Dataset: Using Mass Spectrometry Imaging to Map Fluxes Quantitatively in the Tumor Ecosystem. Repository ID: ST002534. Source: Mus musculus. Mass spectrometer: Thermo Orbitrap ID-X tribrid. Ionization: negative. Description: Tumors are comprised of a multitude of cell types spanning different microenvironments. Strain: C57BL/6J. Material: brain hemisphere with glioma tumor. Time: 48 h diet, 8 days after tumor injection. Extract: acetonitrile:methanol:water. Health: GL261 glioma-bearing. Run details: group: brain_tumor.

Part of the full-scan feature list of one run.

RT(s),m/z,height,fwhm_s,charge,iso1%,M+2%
290,117.929,3.3e3,44,-,-,-
290,403.028,2.8e3,10,-,-,-
290,384.967,2.4e3,8,-,-,-
290,396.865,2.3e3,53,-,-,-
290,303.058,2.2e3,10,-,-,-
290,232.983,1.6e3,10,-,-,-
292,185.012,1.8e4,8,-,-,-
292,114.936,8.2e3,34,-,-,-
292,149.045,5.5e3,8,-,-,-
292,272.883,4.9e3,50,-,-,-
292,379.029,3.3e3,8,-,-,-
292,258.921,3.2e3,51,-,-,-
292,364.984,3.1e3,27,-,-,-
292,143.046,2.9e3,10,-,-,-
292,161.057,2.5e3,12,-,-,-
292,296.073,1.7e3,8,-,-,-
292,254.982,1.6e3,27,-,-,-
294,116.070,1.4e4,8,-,-,-
294,191.016,7.1e3,8,-,-,-
294,377.059,6.7e3,12,-,-,-
294,189.003,5.4e3,15,-,-,-
294,124.015,4.8e3,10,-,-,-
294,230.017,4.2e3,10,-,-,-
294,148.033,3.6e3,59,-,-,-
294,87.004,3.5e3,90,-,-,-
294,101.061,2.7e3,17,-,-,-
294,820.574,1.8e3,25,1,61,-
294,266.946,1.5e3,8,-,-,-
296,335.049,3.1e4,10,1,9,-
296,123.902,3.0e4,69,-,-,-
296,359.048,1.1e4,12,1,16,-
296,125.899,1.0e4,34,-,-,-
296,167.018,7.8e3,17,-,-,-
296,114.056,5.2e3,8,-,-,-
296,168.018,4.5e3,10,-,-,-
296,340.986,3.1e3,12,-,-,-
296,91.021,2.9e3,23,-,-,-
296,128.072,1.8e3,13,-,-,-
296,275.935,1.6e3,50,-,-,-
296,794.557,1.6e3,23,-,-,-
296,370.869,1.5e3,21,-,-,-
298,93.001,2.7e4,218,-,-,-
298,174.017,1.2e4,8,-,-,-
298,78.967,6.2e3,10,-,-,-
298,384.098,6.1e3,11,-,-,-
298,173.957,6.0e3,21,-,-,-
298,100.986,5.2e3,38,-,-,-
298,96.985,4.6e3,56,-,-,-
298,156.944,4.0e3,48,-,-,-
298,176.929,3.5e3,34,-,-,-
298,168.050,3.3e3,63,-,-,-
298,333.012,2.6e3,11,-,-,-
298,74.025,2.6e3,27,-,-,-
298,80.975,2.5e3,27,-,-,-
298,94.984,2.4e3,10,-,-,-
298,89.027,1.9e3,23,-,-,-
298,234.923,1.8e3,44,-,-,-
298,202.083,1.7e3,10,-,-,-
300,126.905,2.4e4,58,-,-,-
300,77.970,9.5e3,51,-,-,-
300,105.936,6.8e3,11,-,-,-
300,192.023,5.5e3,23,-,-,-
300,130.023,3.9e3,27,-,-,-
300,364.985,3.9e3,36,-,-,-
300,145.051,2.7e3,13,-,-,-
300,237.951,1.7e3,38,-,-,-
300,188.068,1.6e3,10,-,-,-
300,214.057,1.6e3,8,-,-,-
300,366.035,1.5e3,23,-,-,-
302,91.021,2.4e4,21,-,-,-
302,96.977,2.2e4,13,-,-,-
302,784.153,1.8e4,11,1,34,9
302,175.025,1.7e4,10,-,-,-
302,179.056,1.4e4,10,-,-,-
302,194.940,8.9e3,34,-,-,-
302,391.571,8.5e3,10,2,34,-
302,336.898,7.8e3,55,1,26,18
302,242.080,6.5e3,10,-,-,-
302,383.047,6.3e3,36,-,-,-
302,98.025,4.6e3,71,-,-,-
302,305.045,4.5e3,27,-,-,-
302,310.902,4.1e3,32,-,-,-
302,139.983,3.6e3,10,-,-,-
302,144.975,3.4e3,66,-,-,-
302,141.980,3.0e3,11,-,-,-
302,313.931,2.7e3,36,-,-,-
302,390.981,2.7e3,53,-,-,-
302,382.995,2.5e3,27,-,-,-
302,335.902,2.3e3,29,-,-,-
302,134.973,2.1e3,36,-,-,-
302,166.957,1.9e3,36,-,-,-
302,236.929,1.7e3,44,-,-,-
302,193.024,1.6e3,34,-,-,-
302,806.134,1.6e3,8,-,-,-
302,117.056,1.5e3,27,-,-,-
302,95.935,1.5e3,8,-,-,-
304,245.038,1.5e4,9,-,-,-
304,117.019,4.6e3,25,-,-,-
304,307.067,2.5e3,11,-,-,-
304,357.087,2.5e3,11,-,-,-
